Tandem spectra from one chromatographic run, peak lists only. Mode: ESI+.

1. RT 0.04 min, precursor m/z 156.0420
      mass     I(rel)
   72.9377      0.447
   74.0970      0.161
   90.9482      0.149
   96.9693      0.016
  108.9584      0.033
  113.9638      0.546
  114.9653      0.022
  115.9643      0.054
  130.0626      0.120
  131.9743      0.360
  132.9762      0.026
  148.1364      0.015
  150.9672      0.017
  156.0420      1.000

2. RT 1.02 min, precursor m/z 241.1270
      mass     I(rel)
   51.9200      0.049
   83.0219      0.100
   89.0578      0.058
   97.8969      0.065
  101.0599      0.090
  129.9378      0.071
  140.0706      0.176
  177.0542      0.065
  181.0947      0.184
  197.0489      0.066
  223.0946      0.111
  231.8954      0.070
  241.1269      1.000

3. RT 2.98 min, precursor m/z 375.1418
      mass     I(rel)
   70.0658      0.096
   84.0814      0.172
   86.0972      0.127
  100.0325      0.048
  112.1125      0.121
  120.0812      0.091
  129.1390      0.079
  357.2057      0.086
  375.1406      1.000

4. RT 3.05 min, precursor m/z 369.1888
      mass     I(rel)
   55.0550      0.035
   68.0648      0.033
   81.0705      0.041
   84.0814      0.111
   85.0542      0.035
   93.0707      0.042
  107.0864      0.046
  121.0649      0.038
  121.9569      0.037
  130.0859      0.061
  147.1159      0.037
  161.1331      0.048
  163.9578      0.042
  175.1108      0.039
  268.1150      0.047
  292.9624      0.041
  369.1870      1.000

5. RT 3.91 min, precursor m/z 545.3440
      mass     I(rel)
   54.0296      0.038
   63.0428      0.045
   70.0657      0.045
   73.9973      0.043
   84.0814      0.069
   89.0599      0.044
  217.0063      0.056
  221.2343      0.057
  300.1880      0.052
  361.2346      0.114
  545.3491      1.000

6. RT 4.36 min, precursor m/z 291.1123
      mass     I(rel)
  162.0629      0.026
  289.0969      1.000
  291.1126      0.808

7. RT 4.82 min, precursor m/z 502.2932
      mass     I(rel)
   95.0858      0.068
  107.0854      0.032
  121.1016      0.042
  202.0822      0.046
  315.1671      0.050
  330.1621      0.036
  382.8890      0.030
  393.3657      0.034
  396.9901      0.033
  461.2192      0.043
  479.2283      0.042
  502.2944      1.000

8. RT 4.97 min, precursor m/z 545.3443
      mass     I(rel)
   60.9252      0.062
  483.3397      0.059
  509.3214      0.097
  527.3350      0.116
  545.3490      1.000

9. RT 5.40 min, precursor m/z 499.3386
      mass     I(rel)
   69.0705      0.067
   95.0857      0.102
  109.1016      0.096
  135.0966      0.068
  144.9957      0.066
  499.3455      1.000

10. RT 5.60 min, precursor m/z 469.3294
      mass     I(rel)
   81.0705      0.256
   95.0861      1.000
  100.9257      0.300
  104.1072      0.779
  107.0858      0.802
  109.1014      0.880
  119.0858      0.490
  121.1016      0.826
  133.1009      0.567
  136.0145      0.314
  145.1014      0.391
  147.1166      0.344
  159.1163      0.404
  161.1322      0.391
  171.1169      0.329
  175.1477      0.451
  184.0726      0.466
  191.1794      0.462
  230.8049      0.275
  448.7516      0.347

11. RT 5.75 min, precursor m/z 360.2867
      mass     I(rel)
   81.0704      0.666
   82.0737      0.369
   95.0859      0.671
   96.0892      0.485
  107.0858      0.522
  109.1013      0.600
  110.1047      0.476
  121.1012      0.451
  122.1046      0.389
  135.1167      0.487
  136.1201      0.551
  147.1169      0.359
  148.1201      0.469
  149.1324      0.356
  150.1358      0.418
  162.1358      0.385
  216.1826      0.388
  217.1859      0.412
  248.1724      0.363
  249.1753      0.437
  263.1910      0.351
  360.2878      1.000

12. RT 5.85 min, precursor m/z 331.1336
      mass     I(rel)
   75.0000      0.017
   89.0880      0.018
   95.0855      0.026
  131.0854      0.019
  133.1010      0.019
  147.1169      0.019
  187.1116      0.042
  203.1063      0.063
  229.1238      0.022
  267.1745      0.045
  285.1853      0.045
  313.1787      0.040
  313.2161      0.027
  331.1335      1.000

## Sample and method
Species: Rattus norvegicus
Instrument: Q Exactive
Sample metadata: treatment: control diet; extract: methanol-water methanol-water (1:1); strain: Sprague Dawley; time: time point 2; method: C18 reverse phase, positive mode, Q Exactive; material: feces; latitude and longitude as deposited: 42.06 N, 87.67 W
Dataset: ONR Primary - Stool and Plasma
